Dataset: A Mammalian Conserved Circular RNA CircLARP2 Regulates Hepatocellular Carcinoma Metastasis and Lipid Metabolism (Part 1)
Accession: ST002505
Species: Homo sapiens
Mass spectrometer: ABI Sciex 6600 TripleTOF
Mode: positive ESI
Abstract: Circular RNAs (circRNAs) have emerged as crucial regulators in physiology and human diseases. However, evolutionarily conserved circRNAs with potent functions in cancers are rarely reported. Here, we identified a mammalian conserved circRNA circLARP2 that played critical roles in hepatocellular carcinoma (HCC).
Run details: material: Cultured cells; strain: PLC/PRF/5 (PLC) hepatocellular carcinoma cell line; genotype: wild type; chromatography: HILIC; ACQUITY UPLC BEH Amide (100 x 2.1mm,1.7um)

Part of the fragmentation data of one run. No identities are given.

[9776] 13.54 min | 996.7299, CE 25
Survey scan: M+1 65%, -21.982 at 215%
Top, > 70 %: 996.728. Low, ≤ 10 %: 146.982,184.073,365.104,813.662,834.679.

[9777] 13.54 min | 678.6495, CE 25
Top, > 70 %: 250.252,264.268,616.601. High, 30–70 %: 184.073. Mid, 10–30 %: 268.263,282.279,598.589. Low, ≤ 10 %: 238.252,252.268,280.262,339.288,379.320,586.589,643.565,660.648.

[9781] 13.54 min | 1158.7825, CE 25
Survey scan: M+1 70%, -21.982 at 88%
Top, > 70 %: 1158.782. Low, ≤ 10 %: 996.730.

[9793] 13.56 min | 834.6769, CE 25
Top, > 70 %: 834.676. High, 30–70 %: 355.069,357.067. Mid, 10–30 %: 239.094,299.061,300.062,301.059,356.070. Low, ≤ 10 %: 149.045,167.055,184.073,221.084,225.042,240.095,285.009,359.028,361.026,417.034.

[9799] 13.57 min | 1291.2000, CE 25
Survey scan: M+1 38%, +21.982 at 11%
Top, > 70 %: 656.594,657.597.

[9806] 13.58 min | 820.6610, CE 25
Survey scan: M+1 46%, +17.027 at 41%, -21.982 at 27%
Top, > 70 %: 820.661. Low, ≤ 10 %: 184.073.

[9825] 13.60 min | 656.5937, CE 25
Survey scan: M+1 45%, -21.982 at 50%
Top, > 70 %: 656.593.

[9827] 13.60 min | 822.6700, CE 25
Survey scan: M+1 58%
Top, > 70 %: 184.073. Mid, 10–30 %: 822.669. Low, ≤ 10 %: 86.097.

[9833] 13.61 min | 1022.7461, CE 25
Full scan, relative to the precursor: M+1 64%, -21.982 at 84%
Top, > 70 %: 1022.744. Low, ≤ 10 %: 184.073,860.692.

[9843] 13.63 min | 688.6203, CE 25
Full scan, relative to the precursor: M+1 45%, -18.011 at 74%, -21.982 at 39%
Top, > 70 %: 688.620. Low, ≤ 10 %: 630.580.

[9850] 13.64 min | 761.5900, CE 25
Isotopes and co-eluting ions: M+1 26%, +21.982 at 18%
Top, > 70 %: 184.073. Mid, 10–30 %: 185.076. Low, ≤ 10 %: 86.097,761.588.

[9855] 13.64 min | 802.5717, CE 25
Top, > 70 %: 184.073. Low, ≤ 10 %: 86.097.

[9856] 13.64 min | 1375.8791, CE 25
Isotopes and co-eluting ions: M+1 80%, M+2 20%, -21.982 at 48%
Top, > 70 %: 1375.877. Mid, 10–30 %: 1010.746. Low, ≤ 10 %: 86.097,388.122,730.238,796.554,797.554,1172.797.

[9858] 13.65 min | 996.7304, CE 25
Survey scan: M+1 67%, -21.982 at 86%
Top, > 70 %: 996.728. Low, ≤ 10 %: 834.678.

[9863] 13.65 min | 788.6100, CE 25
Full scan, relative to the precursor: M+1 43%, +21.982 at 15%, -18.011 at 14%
Top, > 70 %: 184.073. Low, ≤ 10 %: 86.097,185.076,647.596,788.621.

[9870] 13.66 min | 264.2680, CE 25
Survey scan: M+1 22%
Top, > 70 %: 264.268. Low, ≤ 10 %: 82.066.

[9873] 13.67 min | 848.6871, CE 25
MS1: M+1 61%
Top, > 70 %: 184.073. High, 30–70 %: 848.684. Low, ≤ 10 %: 86.097,146.981,185.076,789.576.

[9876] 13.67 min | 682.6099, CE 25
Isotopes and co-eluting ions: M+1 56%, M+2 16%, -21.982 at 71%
Top, > 70 %: 682.609. Low, ≤ 10 %: 383.316.

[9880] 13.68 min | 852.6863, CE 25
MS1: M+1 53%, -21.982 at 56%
Top, > 70 %: 852.688. High, 30–70 %: 184.073. Low, ≤ 10 %: 86.097,793.620.

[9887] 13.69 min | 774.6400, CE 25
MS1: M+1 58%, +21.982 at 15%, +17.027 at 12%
Top, > 70 %: 184.073. Low, ≤ 10 %: 86.097,185.076,774.638.

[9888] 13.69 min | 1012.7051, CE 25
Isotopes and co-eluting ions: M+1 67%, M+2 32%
Top, > 70 %: 1012.703. Low, ≤ 10 %: 184.073,261.028,279.038,321.048,492.372,654.423.

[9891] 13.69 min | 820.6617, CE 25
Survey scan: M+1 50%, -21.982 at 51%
Top, > 70 %: 820.661. Low, ≤ 10 %: 184.073.

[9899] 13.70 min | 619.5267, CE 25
Top, > 70 %: 264.268,619.523. High, 30–70 %: 265.271. Mid, 10–30 %: 250.252,251.256,282.278,283.282. Low, ≤ 10 %: 238.253,252.268,253.271,268.262,269.267,355.377,589.608,601.609.

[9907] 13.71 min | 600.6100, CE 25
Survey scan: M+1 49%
Top, > 70 %: 264.268. Mid, 10–30 %: 250.252,600.606. Low, ≤ 10 %: 263.255.

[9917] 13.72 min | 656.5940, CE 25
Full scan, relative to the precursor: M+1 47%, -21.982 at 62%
Top, > 70 %: 656.593.

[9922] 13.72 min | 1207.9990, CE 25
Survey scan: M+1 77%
Top, > 70 %: 653.474. Mid, 10–30 %: 577.515.

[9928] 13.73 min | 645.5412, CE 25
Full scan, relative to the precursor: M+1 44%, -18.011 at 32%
Top, > 70 %: 645.538. Low, ≤ 10 %: 262.253,263.256,264.268,265.271,313.274,389.301.

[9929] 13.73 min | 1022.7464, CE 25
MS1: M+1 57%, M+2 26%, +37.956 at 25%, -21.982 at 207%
Top, > 70 %: 1022.745. Low, ≤ 10 %: 184.073,264.268,265.272,633.637,634.641,860.696,954.651,959.744.

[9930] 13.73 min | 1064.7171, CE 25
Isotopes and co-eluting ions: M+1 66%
Top, > 70 %: 996.729. Low, ≤ 10 %: 285.042,327.052,1018.705.

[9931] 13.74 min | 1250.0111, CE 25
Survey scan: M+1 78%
Top, > 70 %: 653.473. High, 30–70 %: 619.525.

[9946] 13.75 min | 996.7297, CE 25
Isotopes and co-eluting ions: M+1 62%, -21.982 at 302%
Top, > 70 %: 996.729. Low, ≤ 10 %: 834.677.

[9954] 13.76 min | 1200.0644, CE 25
Top, > 70 %: 603.531,619.526. Mid, 10–30 %: 645.541.

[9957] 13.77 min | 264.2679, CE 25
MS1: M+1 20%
Top, > 70 %: 264.268. Low, ≤ 10 %: 82.066.

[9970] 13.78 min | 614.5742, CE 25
Top, > 70 %: 264.268. Low, ≤ 10 %: 579.534.

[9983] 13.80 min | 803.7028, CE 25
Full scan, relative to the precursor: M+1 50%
Top, > 70 %: 184.073. Low, ≤ 10 %: 86.097,185.076.

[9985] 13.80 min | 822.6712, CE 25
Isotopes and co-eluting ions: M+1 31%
Top, > 70 %: 184.073. Low, ≤ 10 %: 86.097,822.672.

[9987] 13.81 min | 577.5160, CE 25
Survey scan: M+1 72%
Top, > 70 %: 577.516. Low, ≤ 10 %: 81.070,83.086,85.101,93.070,95.086,97.101,107.086,109.101,111.117,121.101,123.117,135.117,137.132,149.132,239.237,247.242,265.252.

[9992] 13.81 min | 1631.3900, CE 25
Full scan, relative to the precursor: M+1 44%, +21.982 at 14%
Top, > 70 %: 184.073. Low, ≤ 10 %: 86.097,185.076,815.698,816.701.

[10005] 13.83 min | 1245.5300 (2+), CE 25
Top, > 70 %: 778.606,837.679. High, 30–70 %: 654.614,779.610,838.683. Mid, 10–30 %: 86.097,655.618. Low, ≤ 10 %: 146.981,184.073,198.088,780.613,839.686,1653.370.

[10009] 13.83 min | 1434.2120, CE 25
Top, > 70 %: 654.614,778.606,837.680. Mid, 10–30 %: 86.097. Low, ≤ 10 %: 146.982.

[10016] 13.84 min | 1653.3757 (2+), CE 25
Top, > 70 %: 778.606,837.679,838.682. High, 30–70 %: 654.614,779.609. Mid, 10–30 %: 86.097,655.618. Low, ≤ 10 %: 146.981,198.089,780.613,839.686,1653.376.

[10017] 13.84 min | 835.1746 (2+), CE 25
Top, > 70 %: 835.173. High, 30–70 %: 977.637. Mid, 10–30 %: 86.097,392.388,518.859,614.622,615.625,632.632,633.636,805.136,805.636,978.641. Low, ≤ 10 %: 184.073,519.360,794.571,806.136,918.563,979.641.

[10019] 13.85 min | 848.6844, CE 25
Top, > 70 %: 184.073. Mid, 10–30 %: 185.076,848.681. Low, ≤ 10 %: 86.097,104.107,186.077,187.081,663.623.

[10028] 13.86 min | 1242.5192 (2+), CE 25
Top, > 70 %: 834.672,835.173,1242.510. High, 30–70 %: 835.673. Mid, 10–30 %: 86.097,104.107,184.073,198.088,518.859,614.622,632.632,805.134,805.637,977.637,978.641. Low, ≤ 10 %: 519.361,633.636,926.705.

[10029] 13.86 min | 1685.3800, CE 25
Top, > 70 %: 184.073. Mid, 10–30 %: 870.692. Low, ≤ 10 %: 86.097,104.107,438.060,654.615,778.606,779.611,815.698,837.680,838.683,1053.753,1685.375.

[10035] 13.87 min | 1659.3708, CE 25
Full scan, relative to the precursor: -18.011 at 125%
Top, > 70 %: 184.073. Low, ≤ 10 %: 86.097,104.107,185.076,815.698,844.677,1659.369.

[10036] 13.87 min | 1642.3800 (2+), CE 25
Top, > 70 %: 184.073. Mid, 10–30 %: 86.097,104.107,198.088,778.606,827.184,837.680,838.683,1234.528,1235.031,1642.372. Low, ≤ 10 %: 632.632,654.614,779.610,815.698,826.683,827.684,961.660.

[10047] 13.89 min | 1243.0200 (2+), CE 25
Top, > 70 %: 835.173. High, 30–70 %: 834.673,835.673,1243.021. Mid, 10–30 %: 86.097,104.107,184.073,198.089,518.859,614.621,632.632,633.636,805.636,806.136,836.173,977.637,978.640. Low, ≤ 10 %: 615.625.

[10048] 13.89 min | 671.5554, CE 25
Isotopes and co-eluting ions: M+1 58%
Top, > 70 %: 671.551. Low, ≤ 10 %: 339.289,361.272,367.316,389.298.

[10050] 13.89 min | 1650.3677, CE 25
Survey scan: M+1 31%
Top, > 70 %: 835.173. High, 30–70 %: 86.097,104.107,184.073,198.089,614.622,632.632,834.673,835.673,977.638,1242.517,1243.020. Mid, 10–30 %: 518.859,615.625,633.636,805.136,805.637,978.641.

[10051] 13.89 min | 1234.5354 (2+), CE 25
Top, > 70 %: 184.073. High, 30–70 %: 1234.546. Mid, 10–30 %: 86.097,104.107,778.606,826.684,827.183,827.682,837.679. Low, ≤ 10 %: 198.089,614.622,632.633,654.614,779.609,815.698,838.682,918.716,961.661.

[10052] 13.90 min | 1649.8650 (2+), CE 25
Top, > 70 %: 834.672,835.173. High, 30–70 %: 104.107,184.073,198.088,977.637,1242.016,1242.519,1649.859. Mid, 10–30 %: 86.097,518.859,614.622,632.632,805.134,805.636,835.671,978.640,1243.022.

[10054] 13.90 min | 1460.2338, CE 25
Top, > 70 %: 654.614,778.606,837.680. Mid, 10–30 %: 86.097. Low, ≤ 10 %: 104.107,146.981,655.615,779.611,838.679.

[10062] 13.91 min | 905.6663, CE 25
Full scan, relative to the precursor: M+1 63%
Top, > 70 %: 654.614,778.606,837.679. Mid, 10–30 %: 86.097,184.073,905.655. Low, ≤ 10 %: 104.107,146.981,185.077,274.029,292.039,624.601.

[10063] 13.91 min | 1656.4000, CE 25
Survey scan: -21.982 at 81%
Top, > 70 %: 184.073. Mid, 10–30 %: 86.097,655.618,656.621,779.610,780.613,781.616,838.682,839.686,840.689. Low, ≤ 10 %: 104.107,198.089,654.614,657.623,778.608,815.698,837.681,841.699.

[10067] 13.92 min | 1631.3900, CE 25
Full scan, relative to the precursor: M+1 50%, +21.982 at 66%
Top, > 70 %: 184.073. Low, ≤ 10 %: 86.097,185.076,815.698,816.701.

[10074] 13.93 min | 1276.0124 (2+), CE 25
Top, > 70 %: 778.606,837.679. High, 30–70 %: 654.614,779.609,838.683. Mid, 10–30 %: 86.097,655.617,899.648. Low, ≤ 10 %: 104.107,146.982,184.073,780.612,794.572,839.684,900.658,977.641,1609.268,1610.271.

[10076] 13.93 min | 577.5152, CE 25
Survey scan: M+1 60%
Top, > 70 %: 577.515. Low, ≤ 10 %: 81.070,83.086,85.101,93.070,95.086,97.101,109.101,111.117,121.101,123.117,135.117,137.132,149.132,151.147,239.237,247.242,265.251.

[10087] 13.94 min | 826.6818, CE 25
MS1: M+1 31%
Top, > 70 %: 184.073. Mid, 10–30 %: 86.097,614.621,632.632,685.613,826.683. Low, ≤ 10 %: 104.107,264.268,392.388,397.367,510.871,615.625,633.637,643.616,646.651,767.616,797.145,797.642.

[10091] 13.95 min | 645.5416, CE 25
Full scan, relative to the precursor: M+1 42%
Top, > 70 %: 645.536. Low, ≤ 10 %: 85.101,339.290,341.304,361.271.

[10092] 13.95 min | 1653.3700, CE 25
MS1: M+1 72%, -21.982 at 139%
Top, > 70 %: 654.614,778.606,779.609,837.679,838.683. High, 30–70 %: 655.618. Mid, 10–30 %: 86.097. Low, ≤ 10 %: 146.981,198.089,780.612,839.686,1653.375.

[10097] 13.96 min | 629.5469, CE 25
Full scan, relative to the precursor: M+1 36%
Top, > 70 %: 629.545. Low, ≤ 10 %: 95.086,262.252,263.256,264.268,265.272,278.284,279.286,341.305.

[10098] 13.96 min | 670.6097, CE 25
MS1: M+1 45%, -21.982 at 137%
Top, > 70 %: 670.609.

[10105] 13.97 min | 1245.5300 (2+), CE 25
Top, > 70 %: 778.606,837.679. High, 30–70 %: 654.614,779.609,838.682. Mid, 10–30 %: 86.097,655.617. Low, ≤ 10 %: 104.107,146.982,184.071,198.087,656.621,780.613,839.686,1653.375.

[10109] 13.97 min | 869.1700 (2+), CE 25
Top, > 70 %: 184.073. High, 30–70 %: 899.650,900.652. Mid, 10–30 %: 86.097,104.107,146.981,185.076,654.614,655.617,685.601,778.607,779.608,809.593,837.679,838.683. Low, ≤ 10 %: 556.343,810.592,901.660.

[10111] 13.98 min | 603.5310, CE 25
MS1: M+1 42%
Top, > 70 %: 603.530. Low, ≤ 10 %: 81.070,83.086,95.086,97.101,109.101,121.101,135.116,265.252.

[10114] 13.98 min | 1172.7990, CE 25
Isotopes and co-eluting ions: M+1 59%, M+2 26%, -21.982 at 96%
Top, > 70 %: 1172.797. Low, ≤ 10 %: 1010.745.

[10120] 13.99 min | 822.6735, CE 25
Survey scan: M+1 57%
Top, > 70 %: 822.677. High, 30–70 %: 184.073. Low, ≤ 10 %: 86.097,146.981,763.559.

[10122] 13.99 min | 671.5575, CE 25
Top, > 70 %: 671.616.

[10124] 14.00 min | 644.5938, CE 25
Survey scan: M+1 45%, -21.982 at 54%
Top, > 70 %: 644.593. Low, ≤ 10 %: 264.268.

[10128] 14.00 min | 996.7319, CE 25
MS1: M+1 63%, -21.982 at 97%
Top, > 70 %: 996.730. Low, ≤ 10 %: 86.097,104.107,184.073,305.979,648.391,698.365,834.680,928.648.

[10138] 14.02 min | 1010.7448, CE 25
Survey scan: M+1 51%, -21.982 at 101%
Top, > 70 %: 1010.744. Low, ≤ 10 %: 848.693.

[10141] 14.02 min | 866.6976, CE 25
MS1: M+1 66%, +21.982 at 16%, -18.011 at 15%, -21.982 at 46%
Top, > 70 %: 184.073. High, 30–70 %: 866.685. Mid, 10–30 %: 146.981,683.592,807.586. Low, ≤ 10 %: 86.097,661.611.

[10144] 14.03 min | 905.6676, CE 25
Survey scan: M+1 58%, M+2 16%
Top, > 70 %: 654.614,778.606,837.679. Mid, 10–30 %: 86.097,184.073,905.655. Low, ≤ 10 %: 104.107,146.982,185.077,274.029,292.040,624.604.
